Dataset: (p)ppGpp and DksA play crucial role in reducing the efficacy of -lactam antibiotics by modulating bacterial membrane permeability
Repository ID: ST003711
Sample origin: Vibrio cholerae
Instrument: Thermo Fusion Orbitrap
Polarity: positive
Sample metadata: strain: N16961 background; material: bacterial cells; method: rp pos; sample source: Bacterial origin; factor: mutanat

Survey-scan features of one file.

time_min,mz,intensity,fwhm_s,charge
0.16,129.055,6.5e3,18,-
0.16,173.080,5.1e3,23,-
0.16,102.063,3.9e3,25,-
0.19,134.089,3.1e3,18,-
0.19,255.243,3.0e3,9,-
0.19,412.121,2.8e3,11,-
0.22,189.112,3.6e3,11,-
0.22,348.311,3.2e3,18,-
0.22,171.065,2.8e3,12,-
0.25,104.071,5.0e3,16,-
0.25,207.211,4.5e3,23,-
0.25,197.117,3.7e3,11,-
0.28,179.179,4.3e3,21,-
0.28,316.133,3.9e3,21,-
0.28,112.076,3.8e3,14,-
0.28,228.204,2.7e3,11,-
0.31,225.149,4.5e3,18,-
0.31,141.066,4.3e3,18,-
0.31,143.082,4.2e3,19,-
0.34,242.220,4.6e3,21,-
0.34,220.178,3.8e3,14,-
0.34,219.211,3.7e3,12,-
0.34,139.050,3.6e3,19,-
0.40,80.948,3.2e3,7,-
0.43,129.054,5.6e3,11,-
0.43,201.112,4.5e3,19,-
0.46,165.091,3.7e4,18,-
0.46,141.055,4.8e3,16,-
0.46,279.272,4.4e3,21,-
0.46,217.159,3.4e3,16,-
0.52,132.150,4.3e4,7,-
0.55,166.986,4.6e4,5,-
0.55,123.014,4.5e4,5,-
0.55,165.024,4.5e4,5,-
0.55,137.030,4.0e4,5,-
0.55,88.953,2.7e4,5,-
0.55,176.971,2.3e4,5,-
0.55,177.007,2.0e4,5,-
0.60,301.141,3.3e4,7,-
0.60,185.115,2.9e4,9,-
0.60,225.183,2.2e4,5,-
0.60,115.037,1.8e4,11,-
0.66,156.077,4.3e4,9,-
0.69,324.046,4.5e4,5,-
0.69,109.029,2.6e4,7,-
0.69,207.005,2.3e4,7,-
0.72,173.021,3.3e4,7,-
0.72,87.044,3.3e4,7,-
0.72,360.069,3.1e4,7,-
0.72,131.034,2.9e4,5,-
0.72,203.085,1.8e4,9,-
0.72,203.081,1.0e4,16,-
0.78,173.042,3.8e4,7,-
0.78,257.074,3.2e4,5,-
0.78,207.098,1.9e4,7,-
0.78,114.055,1.8e4,9,-
0.78,146.081,1.4e4,14,-
0.78,99.044,1.2e4,156,-
0.78,260.053,1.2e4,7,-
0.78,113.023,9.7e3,12,-
0.81,70.065,4.7e4,5,-
0.81,276.119,4.1e4,7,-
0.81,262.103,3.9e4,7,-
0.81,186.076,3.9e4,9,-
0.81,145.050,3.4e4,9,-
0.81,127.039,2.9e4,19,-
0.81,173.092,2.3e4,11,-
0.81,163.060,2.2e4,9,-
0.81,85.029,2.2e4,12,-
0.81,138.055,2.0e4,9,-
0.81,143.082,1.9e4,11,-
0.81,280.103,1.8e4,9,-
0.81,88.039,1.5e4,7,-
0.81,100.076,1.2e4,11,-
0.81,97.029,1.2e4,12,-
0.81,176.092,1.1e4,11,-
0.81,191.103,1.1e4,11,-
0.81,128.071,7.0e3,188,-
0.84,144.066,4.9e4,9,-
0.84,684.256,3.9e4,9,1
0.84,484.201,3.1e4,5,-
0.84,543.132,2.3e4,7,-
0.84,187.108,1.7e4,9,-
0.84,851.264,1.5e4,7,-
0.84,405.010,1.2e4,21,-
0.84,255.145,1.2e4,7,-
0.84,158.081,7.4e3,21,-
0.84,306.076,6.1e3,9,-
0.87,630.071,3.1e4,14,-
0.87,130.965,1.4e4,9,-
0.87,218.102,1.3e4,12,-
0.87,269.111,9.8e3,18,-
0.90,164.985,6.6e3,12,-
0.93,178.993,3.0e4,11,-
0.93,204.992,1.6e4,11,-
0.93,235.246,6.2e3,9,-
0.93,100.112,4.0e3,14,-
0.96,362.985,3.1e4,46,-
0.96,322.970,1.7e4,7,-
0.96,203.004,1.6e4,12,-
